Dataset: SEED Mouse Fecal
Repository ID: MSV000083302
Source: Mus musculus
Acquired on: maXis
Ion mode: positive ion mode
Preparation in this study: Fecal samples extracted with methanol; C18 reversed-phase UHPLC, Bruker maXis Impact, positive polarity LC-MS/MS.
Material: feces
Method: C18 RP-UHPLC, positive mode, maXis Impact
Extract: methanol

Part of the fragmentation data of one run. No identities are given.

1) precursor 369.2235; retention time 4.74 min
95.0847(11%)
105.0694(22%)
107.0848(16%)
109.1004(13%)
119.0859(25%)
121.0997(20%)
123.0795(10%)
131.0851(14%)
133.1000(26%)
143.0849(12%)
145.1001(29%)
147.1147(11%)
157.1009(18%)
159.1158(34%)
161.1326(16%)
171.1149(14%)
173.1305(13%)
185.1321(16%)
197.1296(11%)
199.1476(17%)
213.1634(32%)
215.1787(10%)
225.1639(11%)
247.1674(13%)
254.2021(10%)
319.2400(11%)
355.2616(100%)
369.2245(12%)

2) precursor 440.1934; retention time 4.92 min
95.0840(5%)
97.0648(6%)
107.0854(6%)
117.0330(13%)
119.0850(7%)
121.1002(8%)
123.0419(7%)
133.0987(7%)
137.0589(5%)
145.0277(52%)
145.1002(8%)
146.0300(8%)
149.0593(9%)
149.0947(6%)
159.1156(7%)
161.1302(6%)
177.0539(100%)
178.0581(17%)
251.1781(6%)
265.0876(6%)
293.0782(6%)
307.0972(10%)
325.1042(14%)
333.1746(6%)
337.2366(6%)
339.2347(7%)
351.0851(7%)
357.2378(6%)

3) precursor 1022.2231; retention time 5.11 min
337.2514(9%)
355.2625(69%)
356.2654(18%)
373.2726(100%)
374.2761(27%)
391.2830(66%)
392.2864(18%)
817.5791(6%)

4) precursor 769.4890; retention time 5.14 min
95.0851(8%)
109.1008(5%)
123.1162(7%)
137.1319(10%)
151.1473(4%)
173.1317(5%)
195.1373(5%)
209.1533(8%)
223.1687(5%)
261.2209(5%)
279.2309(100%)
280.2342(20%)
355.2622(11%)
373.2723(5%)

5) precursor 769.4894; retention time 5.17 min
95.0854(6%)
123.1163(7%)
137.1321(8%)
173.1320(8%)
177.0548(7%)
191.1417(5%)
195.1342(4%)
209.1532(8%)
223.1685(5%)
261.2220(4%)
279.0920(7%)
279.2310(100%)
280.2354(16%)
301.2139(8%)
319.2234(5%)
337.2519(4%)
355.2625(16%)
371.2573(4%)
373.2729(9%)
391.2849(5%)
405.1650(5%)
406.1679(4%)

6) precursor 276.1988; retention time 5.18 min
173.0511(8%)
201.0458(100%)
202.0482(5%)
219.0564(31%)

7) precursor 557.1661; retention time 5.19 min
145.0279(18%)
169.0490(18%)
177.0537(81%)
178.0574(10%)
279.0926(100%)
280.0955(20%)
555.3105(7%)

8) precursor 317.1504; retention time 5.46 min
95.0851(5%)
120.0807(10%)
121.0880(5%)
123.0790(8%)
124.0757(17%)
138.0893(10%)
159.1163(5%)
161.1302(6%)
162.0910(6%)
167.0863(4%)
178.0517(5%)
180.1008(100%)
181.1051(12%)
204.0319(33%)
205.0367(8%)
206.0493(19%)
222.0427(25%)
224.0582(9%)
240.0544(22%)
242.0706(5%)

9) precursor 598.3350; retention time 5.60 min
162.0541(100%)
163.0571(11%)
190.0491(44%)
191.0517(5%)
208.0592(49%)
209.0618(7%)
355.2614(5%)

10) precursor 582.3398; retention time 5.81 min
146.0593(100%)
147.0623(9%)
174.0540(53%)
175.0572(7%)
192.0646(63%)
193.0680(7%)
355.2619(6%)

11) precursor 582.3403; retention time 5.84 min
146.0591(100%)
147.0622(10%)
174.0540(51%)
175.0571(6%)
192.0647(55%)
193.0680(6%)
355.2606(7%)

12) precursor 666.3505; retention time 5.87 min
70.0654(31%)
81.0694(9%)
123.0410(9%)
127.0857(22%)
155.0800(43%)
157.0965(61%)
162.0205(11%)
167.0812(9%)
185.0911(36%)
209.0581(12%)
214.1174(33%)
224.1009(16%)
226.1190(11%)
242.1138(47%)
254.1117(45%)
255.1173(8%)
288.0988(18%)
306.1103(100%)
307.1133(17%)
308.1080(9%)
313.1483(50%)
314.1527(9%)
323.1341(23%)
341.1432(33%)
345.1203(21%)
363.1326(46%)
444.1517(31%)
510.2983(16%)

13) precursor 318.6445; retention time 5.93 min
93.0684(12%)
95.0859(12%)
105.0703(13%)
119.0846(18%)
121.0995(12%)
131.0852(12%)
145.1007(19%)
147.1148(13%)
149.0956(20%)
159.1142(24%)
171.1147(10%)
173.1317(13%)
174.0222(14%)
184.0064(15%)
199.1469(11%)
199.9981(12%)
202.0158(47%)
211.1454(11%)
213.1635(14%)
218.0111(12%)
220.0271(23%)
236.0192(11%)
238.0380(25%)
239.1772(13%)
246.0061(100%)
256.0463(11%)
264.0162(96%)
282.0263(89%)

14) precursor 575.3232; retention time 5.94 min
109.1004(7%)
123.0422(6%)
124.1126(11%)
137.0561(5%)
158.0949(6%)
162.0542(22%)
172.1124(8%)
190.0500(11%)
208.0599(8%)
229.1523(15%)
241.0277(7%)
252.2695(10%)
259.0373(8%)
264.2674(57%)
265.2720(9%)
271.1794(100%)
272.1829(20%)
273.1833(5%)
282.2791(7%)
299.1746(47%)
300.1772(8%)
319.1809(24%)
320.1849(8%)
335.2131(8%)
347.1754(7%)
355.2610(20%)
412.2576(9%)
528.3047(5%)

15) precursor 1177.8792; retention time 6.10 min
339.2664(6%)
357.2770(100%)
358.2804(26%)
375.2871(17%)
376.2907(4%)
785.5871(11%)
786.5907(6%)

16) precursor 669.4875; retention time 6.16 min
99.0429(4%)
109.0988(3%)
123.0415(8%)
123.0805(5%)
137.0569(4%)
139.0749(3%)
147.1140(3%)
163.0707(3%)
173.1282(3%)
179.1044(3%)
181.0822(5%)
187.1465(3%)
197.0753(4%)
209.0777(3%)
221.1109(3%)
223.0931(3%)
255.1172(3%)
275.1968(3%)
277.2147(4%)
282.2769(16%)
283.2796(3%)
293.1324(4%)
293.2123(6%)
309.1717(3%)
393.2568(3%)
394.2650(3%)
667.4617(5%)
669.4885(100%)

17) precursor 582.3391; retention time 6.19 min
146.0591(100%)
147.0625(10%)
174.0538(63%)
175.0576(8%)
192.0644(79%)
193.0677(10%)
245.1518(5%)
355.2612(61%)
356.2638(16%)

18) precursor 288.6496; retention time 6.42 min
86.0955(7%)
95.0848(6%)
104.1070(5%)
123.0780(4%)
125.0000(6%)
184.0724(14%)
188.9224(6%)
196.9294(10%)
206.9245(5%)
214.9374(11%)
218.0555(5%)
233.0793(100%)
234.0835(18%)
237.9902(20%)
240.0974(8%)
252.9556(4%)
256.0016(22%)

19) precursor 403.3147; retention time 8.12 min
97.0631(7%)
97.1027(6%)
99.0441(6%)
105.0700(7%)
113.0582(7%)
117.9608(6%)
123.0419(12%)
123.1141(8%)
135.0851(8%)
137.0558(7%)
137.0937(6%)
165.0518(7%)
169.0860(7%)
183.0620(6%)
193.0815(6%)
197.0758(34%)
203.0679(11%)
219.0981(16%)
221.0816(14%)
253.1003(5%)
255.1161(14%)
259.1287(5%)
271.1198(5%)
277.1428(16%)
327.1366(5%)
347.1446(5%)
401.2925(7%)
403.3145(100%)

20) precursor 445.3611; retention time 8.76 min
95.0830(2%)
101.0578(3%)
109.1005(5%)
111.0795(2%)
121.0986(3%)
123.0408(12%)
123.0798(6%)
123.1164(4%)
137.0556(5%)
149.0956(3%)
169.0853(3%)
177.0878(4%)
179.0683(4%)
179.1065(3%)
181.0847(5%)
183.0626(3%)
191.1023(4%)
195.0976(3%)
197.0761(5%)
209.0722(5%)
223.0898(3%)
237.1474(3%)
255.1184(8%)
295.1465(4%)
311.1416(3%)
443.2183(7%)
443.3464(5%)
445.3599(100%)

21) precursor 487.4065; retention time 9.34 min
95.0842(2%)
97.0635(2%)
99.0426(2%)
111.0784(2%)
123.0402(7%)
123.0790(2%)
137.0565(4%)
163.0710(2%)
165.0893(2%)
177.0871(2%)
181.0817(5%)
183.0599(3%)
193.0798(3%)
195.0944(3%)
197.0742(5%)
209.0783(7%)
221.1120(3%)
223.0916(3%)
253.0989(2%)
255.1152(3%)
267.1161(3%)
283.1123(2%)
293.1696(2%)
297.1249(2%)
431.3443(3%)
485.2288(2%)
485.3886(15%)
487.4056(100%)

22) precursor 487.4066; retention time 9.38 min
109.0995(4%)
123.0402(11%)
123.0778(5%)
135.0756(3%)
137.0566(9%)
137.0948(3%)
153.0874(3%)
163.0709(5%)
163.1070(3%)
177.0871(3%)
179.1020(5%)
181.0805(8%)
183.0610(4%)
191.0688(3%)
195.0959(4%)
197.0764(8%)
207.0978(4%)
209.0753(11%)
210.0780(4%)
223.0893(11%)
239.0896(3%)
255.1165(6%)
267.1155(5%)
309.1226(3%)
313.1577(4%)
369.1844(4%)
485.3931(11%)
487.4059(100%)

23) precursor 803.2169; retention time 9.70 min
99.0802(4%)
115.0737(3%)
117.0907(7%)
123.0424(3%)
133.0853(5%)
157.1217(5%)
175.1322(7%)
177.1127(3%)
181.0811(3%)
233.1742(4%)
380.2438(4%)
409.2670(5%)
438.2871(5%)
438.7888(3%)
447.2933(5%)
467.3092(8%)
496.3260(8%)
505.3325(4%)
525.3497(6%)
525.8498(4%)
554.3704(4%)
554.8718(4%)
563.3767(4%)
621.4170(3%)
679.4585(4%)
737.4993(4%)
795.5463(6%)
803.2176(100%)

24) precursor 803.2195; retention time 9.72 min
89.0609(4%)
99.0803(4%)
115.0750(4%)
117.0901(9%)
123.0417(4%)
133.0857(4%)
175.1325(7%)
186.1233(5%)
389.2505(3%)
409.2654(4%)
438.2871(6%)
438.7879(3%)
447.2900(4%)
467.3088(8%)
467.8113(3%)
496.3276(8%)
496.8316(4%)
525.3510(5%)
525.8491(3%)
554.3704(4%)
554.8718(3%)
563.3744(3%)
583.3904(4%)
621.4174(4%)
679.4612(5%)
737.5046(4%)
795.5397(4%)
803.2173(100%)

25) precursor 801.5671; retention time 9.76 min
117.0912(77%)
133.0859(71%)
175.1330(74%)
186.1235(57%)
197.0778(54%)
233.1753(60%)
380.2433(52%)
389.2536(53%)
409.2684(78%)
409.7684(44%)
438.2874(88%)
438.7933(56%)
447.2923(68%)
467.3080(98%)
467.8126(47%)
496.3286(100%)
496.8317(80%)
505.3341(61%)
525.3515(82%)
554.3713(67%)
563.3735(46%)
583.3913(56%)
612.4158(48%)
679.4616(64%)
737.5045(72%)
795.5444(69%)
799.5190(57%)
799.8569(53%)

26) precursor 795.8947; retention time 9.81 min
117.0911(76%)
123.0421(29%)
133.0863(36%)
157.1225(33%)
175.1335(75%)
233.1747(37%)
351.2238(32%)
380.2472(47%)
389.2506(37%)
409.2682(72%)
409.7696(32%)
438.2883(76%)
438.7926(32%)
447.2948(57%)
467.3111(100%)
467.8110(39%)
496.3280(75%)
496.8360(36%)
505.3356(45%)
525.3520(49%)
525.8508(30%)
554.3723(51%)
563.3791(37%)
583.3939(36%)
612.4138(37%)
621.4190(33%)
679.4594(39%)
737.5037(31%)

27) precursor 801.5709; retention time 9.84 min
115.0760(39%)
117.0921(73%)
133.0873(50%)
175.1346(64%)
186.1238(38%)
233.1741(49%)
380.2485(59%)
389.2542(68%)
409.2692(79%)
438.2892(79%)
438.7928(57%)
447.2937(48%)
467.3108(100%)
467.8136(50%)
496.3320(90%)
496.8347(61%)
505.3351(39%)
525.3531(69%)
525.8560(39%)
554.3759(74%)
554.8759(46%)
563.3785(43%)
583.3951(56%)
583.8989(40%)
621.4213(45%)
679.4606(47%)
737.5065(56%)
795.5427(60%)

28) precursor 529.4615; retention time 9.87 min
123.0420(8%)
123.0808(3%)
137.0579(4%)
139.0741(3%)
153.0525(2%)
165.0522(3%)
179.0688(3%)
181.0835(6%)
193.0847(4%)
195.1004(5%)
197.0801(4%)
209.0799(8%)
221.1133(2%)
237.1121(4%)
249.1105(2%)
253.1058(3%)
255.1202(4%)
267.1215(4%)
269.1328(2%)
283.1179(3%)
285.1330(2%)
325.1638(3%)
341.1595(2%)
473.3979(3%)
527.2396(3%)
527.3956(4%)
527.4460(16%)
529.4609(100%)

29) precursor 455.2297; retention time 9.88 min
121.0640(24%)
123.0428(100%)
123.0821(30%)
137.0584(47%)
163.0726(19%)
165.0542(42%)
177.0898(20%)
179.0686(22%)
179.1079(20%)
181.0863(53%)
183.0635(21%)
187.0371(50%)
193.0847(33%)
195.1019(22%)
197.0816(22%)
207.1004(18%)
209.0801(58%)
223.0936(35%)
235.1364(21%)
237.1113(38%)
239.0912(17%)
251.1271(24%)
253.1068(19%)
255.1262(27%)
325.1610(22%)
453.2108(25%)
453.2467(20%)
455.2313(20%)

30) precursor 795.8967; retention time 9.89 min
115.0762(37%)
117.0914(86%)
157.1044(35%)
157.1215(38%)
175.1338(66%)
186.1264(33%)
233.1772(36%)
380.2482(56%)
389.2534(55%)
409.2690(80%)
409.7718(36%)
438.2896(97%)
438.7907(42%)
447.2952(61%)
467.3104(100%)
467.8133(53%)
496.3319(80%)
496.8361(60%)
505.3397(43%)
525.3536(82%)
554.3745(73%)
554.8788(43%)
563.3801(38%)
583.3944(72%)
612.4158(35%)
621.4245(41%)
679.4651(45%)
737.5106(41%)

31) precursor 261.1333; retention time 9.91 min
97.0626(7%)
123.0811(10%)
161.1337(5%)
259.1194(7%)
261.1320(100%)

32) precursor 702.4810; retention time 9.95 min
99.0798(5%)
117.0937(6%)
123.0425(18%)
137.0580(9%)
181.0839(10%)
193.0863(6%)
195.1023(11%)
197.0806(13%)
209.0799(10%)
211.0959(6%)
221.1171(6%)
237.1117(6%)
251.1259(5%)
255.1219(9%)
271.1187(5%)
311.1480(5%)
313.1653(5%)
325.1675(5%)
329.1602(10%)
341.1603(9%)
343.1776(7%)
369.1909(7%)
385.1865(9%)
387.2042(7%)
699.3676(5%)
699.5560(11%)
700.5671(5%)
702.4763(100%)

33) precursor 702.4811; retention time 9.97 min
117.0922(6%)
123.0426(13%)
137.0584(5%)
153.0532(5%)
179.0688(7%)
181.0849(9%)
193.0843(6%)
195.1017(8%)
197.0825(7%)
209.0798(4%)
211.0965(6%)
221.1167(5%)
223.0952(5%)
237.1124(5%)
255.1236(8%)
267.1239(4%)
307.1577(4%)
323.1516(5%)
325.1645(5%)
329.1631(9%)
341.1611(7%)
385.1889(5%)
387.2049(6%)
397.1843(4%)
403.1973(5%)
699.5692(8%)
700.5677(4%)
702.4759(100%)

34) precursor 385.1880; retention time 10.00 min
109.1047(9%)
121.0632(34%)
121.1029(9%)
123.0432(86%)
123.0812(14%)
125.0212(9%)
135.0793(10%)
137.0596(18%)
138.0665(8%)
139.0776(9%)
177.0906(9%)
177.1291(11%)
179.0696(22%)
181.0849(35%)
183.0646(52%)
193.0858(15%)
195.1000(18%)
197.0830(18%)
209.0796(10%)
223.0988(19%)
237.1125(42%)
251.1266(15%)
253.1101(13%)
255.1226(100%)
311.1497(11%)
383.1738(15%)
383.2058(19%)
385.1851(14%)

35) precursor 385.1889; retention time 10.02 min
121.0654(16%)
123.0428(62%)
123.0806(16%)
137.0595(14%)
138.0651(11%)
139.0749(11%)
149.0962(13%)
164.0833(11%)
165.0562(12%)
177.0936(13%)
179.0699(12%)
179.1057(22%)
181.0864(29%)
183.0638(62%)
195.1014(14%)
197.0799(22%)
209.0809(13%)
221.1223(14%)
223.0970(18%)
225.0773(11%)
237.1123(15%)
251.1294(11%)
253.1082(9%)
253.1416(10%)
255.1234(100%)
295.1568(10%)
383.2103(10%)
385.1911(13%)

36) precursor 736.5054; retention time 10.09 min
87.0455(3%)
89.0606(6%)
123.0433(10%)
123.0818(3%)
133.0884(9%)
137.0586(6%)
147.1041(3%)
177.1160(5%)
179.1096(3%)
181.0866(5%)
193.0874(5%)
195.1035(3%)
197.0811(5%)
209.0850(3%)
211.0997(3%)
237.1129(3%)
251.1287(4%)
253.1086(4%)
255.1258(6%)
271.1220(3%)
309.1345(3%)
329.1617(4%)
381.1964(3%)
403.1951(3%)
415.2003(3%)
447.3002(3%)
733.5803(3%)
736.5042(100%)

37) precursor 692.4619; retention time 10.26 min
123.0415(11%)
123.0796(3%)
137.0569(7%)
175.1320(3%)
181.0816(8%)
183.0629(4%)
193.0800(5%)
195.0970(5%)
197.0756(7%)
209.0775(5%)
211.0907(5%)
221.1128(4%)
223.0918(4%)
237.1077(5%)
251.1218(4%)
255.1175(9%)
311.1458(4%)
329.1523(10%)
341.1560(4%)
345.1476(4%)
363.1826(3%)
385.1772(5%)
387.1957(5%)
409.2596(3%)
438.2876(3%)
467.2995(4%)
496.3264(3%)
692.4589(100%)

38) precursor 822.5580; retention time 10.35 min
117.0904(4%)
175.1307(3%)
380.2415(3%)
409.2628(4%)
438.2842(4%)
447.2893(3%)
467.3036(5%)
496.3219(4%)
496.8239(2%)
505.3336(2%)
525.3445(4%)
554.3657(3%)
583.3870(3%)
583.8884(2%)
612.4061(3%)
621.4119(2%)
679.4537(3%)
737.4974(2%)
795.5362(4%)
818.8702(12%)
819.2055(22%)
819.5408(15%)
819.8746(9%)
820.2104(4%)
820.2870(3%)
820.5377(3%)
820.7896(2%)
822.5573(100%)

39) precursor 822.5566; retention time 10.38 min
117.0902(4%)
133.0837(2%)
175.1309(3%)
186.1217(2%)
380.2420(3%)
409.2610(4%)
438.2825(4%)
447.2910(2%)
467.3035(5%)
467.8065(3%)
496.3240(4%)
496.8282(2%)
505.3285(3%)
525.3451(5%)
525.8458(3%)
554.3653(4%)
554.8679(2%)
583.3862(3%)
583.8903(2%)
737.4971(3%)
795.5352(4%)
818.8705(7%)
819.2052(17%)
819.5426(11%)
819.8738(6%)
820.2095(3%)
820.5362(3%)
822.5579(100%)

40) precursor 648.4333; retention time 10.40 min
123.0403(10%)
123.0789(3%)
137.0556(6%)
181.0818(9%)
183.0607(4%)
193.0814(4%)
195.0963(6%)
197.0758(7%)
209.0764(7%)
211.0907(3%)
223.0927(3%)
237.1072(4%)
251.1222(3%)
255.1182(7%)
271.1115(3%)
329.1539(14%)
330.1577(3%)
341.1539(3%)
343.1722(3%)
345.1460(4%)
409.2580(4%)
447.2899(4%)
467.3041(4%)
505.3274(4%)
563.3711(4%)
645.5329(5%)
646.5428(3%)
648.4341(100%)

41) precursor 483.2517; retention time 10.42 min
121.0609(26%)
123.0405(100%)
137.0555(42%)
163.0709(25%)
177.0871(19%)
179.0674(25%)
179.1031(20%)
181.0806(49%)
183.0605(25%)
193.0818(44%)
195.0978(35%)
197.0760(25%)
209.0770(40%)
221.1131(25%)
223.0904(28%)
235.1298(36%)
237.1069(49%)
239.1200(23%)
251.1241(22%)
253.1021(35%)
255.1183(38%)
277.1414(26%)
293.1719(19%)
295.1476(40%)
307.1484(18%)
351.1737(18%)
481.2437(21%)
483.2535(42%)

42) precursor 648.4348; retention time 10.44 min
117.0900(3%)
123.0404(17%)
137.0565(7%)
179.0669(4%)
181.0818(7%)
183.0609(4%)
193.0822(3%)
195.0991(3%)
197.0779(6%)
207.0990(3%)
209.0768(6%)
211.0917(5%)
223.0920(4%)
237.1069(4%)
253.1038(3%)
255.1187(9%)
327.1361(3%)
329.1526(13%)
341.1555(4%)
343.1663(3%)
345.1509(4%)
389.2437(3%)
409.2618(4%)
447.2883(4%)
563.3727(4%)
645.5343(6%)
646.5369(3%)
648.4346(100%)

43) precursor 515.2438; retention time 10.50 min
123.0407(100%)
123.0812(21%)
137.0562(62%)
165.0512(20%)
177.0866(25%)
179.0665(38%)
181.0815(73%)
183.0616(47%)
193.0813(32%)
195.0956(51%)
197.0780(45%)
209.0757(41%)
211.0925(37%)
223.0925(22%)
235.1274(20%)
237.1095(30%)
251.1249(24%)
253.1038(22%)
253.1366(20%)
255.1183(54%)
256.2597(20%)
267.1172(28%)
269.1292(22%)
271.1141(21%)
313.1587(29%)
325.1595(25%)
512.5007(21%)
513.2574(23%)

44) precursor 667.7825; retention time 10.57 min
117.0892(4%)
123.0404(13%)
137.0556(7%)
179.0654(3%)
181.0827(6%)
193.0802(4%)
195.0979(5%)
197.0754(7%)
209.0759(5%)
223.0928(5%)
235.1283(5%)
237.1057(4%)
251.1223(5%)
255.1188(7%)
311.1419(4%)
323.1429(3%)
329.1535(6%)
380.2412(3%)
389.2488(4%)
409.2624(8%)
438.2856(6%)
447.2888(4%)
467.3056(4%)
496.3215(3%)
563.3720(3%)
621.4165(3%)
665.3414(4%)
667.7809(100%)

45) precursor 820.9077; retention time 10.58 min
117.0909(38%)
175.1309(29%)
233.1728(29%)
351.2235(28%)
380.2428(49%)
389.2471(34%)
409.2617(76%)
409.7643(26%)
438.2845(100%)
438.7859(41%)
447.2888(45%)
467.3043(74%)
467.8070(38%)
496.3233(58%)
496.8261(53%)
505.3307(35%)
525.3477(62%)
525.8467(40%)
554.3660(57%)
554.8671(41%)
583.3859(48%)
583.8871(39%)
612.4077(43%)
612.9127(25%)
641.4323(32%)
679.4562(29%)
737.4995(37%)
795.5347(45%)

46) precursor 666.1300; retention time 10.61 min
115.0731(33%)
117.0894(49%)
123.0409(100%)
137.0561(78%)
175.1318(47%)
181.0812(38%)
195.0972(40%)
197.0768(49%)
209.0760(45%)
211.0924(45%)
237.1076(50%)
253.1032(33%)
255.1184(57%)
271.1105(34%)
311.1453(31%)
325.1572(38%)
329.1540(78%)
380.2427(43%)
389.2447(44%)
409.2629(76%)
438.2833(33%)
447.2887(57%)
467.3033(64%)
505.3303(42%)
525.3409(34%)
563.3723(59%)
621.4111(43%)
663.4384(41%)

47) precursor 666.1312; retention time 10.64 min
123.0407(100%)
137.0566(51%)
181.0823(54%)
183.0619(31%)
195.0964(35%)
197.0771(70%)
209.0775(29%)
211.0912(45%)
223.0919(33%)
237.1096(29%)
255.1188(80%)
307.1481(31%)
311.1432(33%)
329.1548(44%)
357.1483(36%)
380.7451(28%)
389.2450(53%)
403.1910(30%)
409.2636(46%)
438.2796(36%)
438.7853(29%)
447.2818(33%)
467.3100(28%)
496.3229(52%)
505.3286(43%)
525.3411(38%)
621.4160(56%)
663.3135(34%)

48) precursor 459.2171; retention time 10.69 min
123.0403(100%)
123.0789(27%)
125.0200(19%)
137.0567(43%)
138.0634(24%)
153.0508(14%)
165.0504(24%)
179.0653(14%)
181.0820(52%)
183.0609(41%)
193.0812(22%)
195.0963(37%)
197.0766(56%)
209.0770(15%)
211.0928(16%)
237.1088(25%)
251.1230(14%)
253.1034(14%)
253.1407(16%)
255.1170(72%)
269.1332(30%)
271.1137(16%)
311.1465(22%)
325.1586(14%)
329.1536(27%)
457.2310(15%)
457.3396(32%)
459.2157(38%)

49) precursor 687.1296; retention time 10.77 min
123.0405(8%)
137.0570(5%)
181.0818(6%)
193.0825(3%)
195.0966(4%)
197.0774(4%)
209.0773(4%)
237.1078(3%)
253.1037(3%)
255.1171(7%)
267.1168(3%)
311.1443(3%)
313.1595(3%)
329.1541(8%)
341.1537(3%)
367.1700(3%)
369.1838(3%)
385.1826(3%)
438.2814(4%)
447.2887(4%)
467.3065(3%)
627.5628(5%)
684.7077(4%)
684.9565(3%)
685.3331(3%)
685.4284(6%)
685.5652(5%)
687.1304(100%)

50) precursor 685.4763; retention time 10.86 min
123.0409(100%)
137.0564(56%)
179.0670(50%)
181.0840(49%)
195.0988(45%)
197.0756(66%)
209.0764(44%)
223.0917(52%)
237.1060(44%)
255.1174(58%)
267.1192(32%)
295.1496(35%)
313.1577(38%)
329.1557(48%)
341.1509(34%)
369.1855(40%)
381.1824(32%)
385.1786(36%)
389.2433(52%)
438.2841(45%)
447.2925(47%)
467.3047(39%)
467.8058(38%)
563.3711(32%)
621.4103(34%)
627.5589(41%)
679.4547(47%)
683.3420(50%)

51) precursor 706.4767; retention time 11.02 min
117.0898(3%)
123.0410(3%)
137.0556(3%)
175.1306(2%)
181.0822(2%)
183.0612(2%)
195.0988(3%)
197.0766(3%)
211.0919(2%)
223.0916(2%)
237.1088(2%)
255.1191(2%)
329.1555(3%)
380.2429(2%)
385.1762(2%)
403.1920(2%)
409.2628(3%)
438.2863(3%)
447.2897(2%)
467.3035(4%)
467.8119(2%)
496.3197(2%)
525.3458(2%)
554.3638(2%)
563.3711(2%)
621.4076(2%)
679.4547(2%)
706.4763(100%)
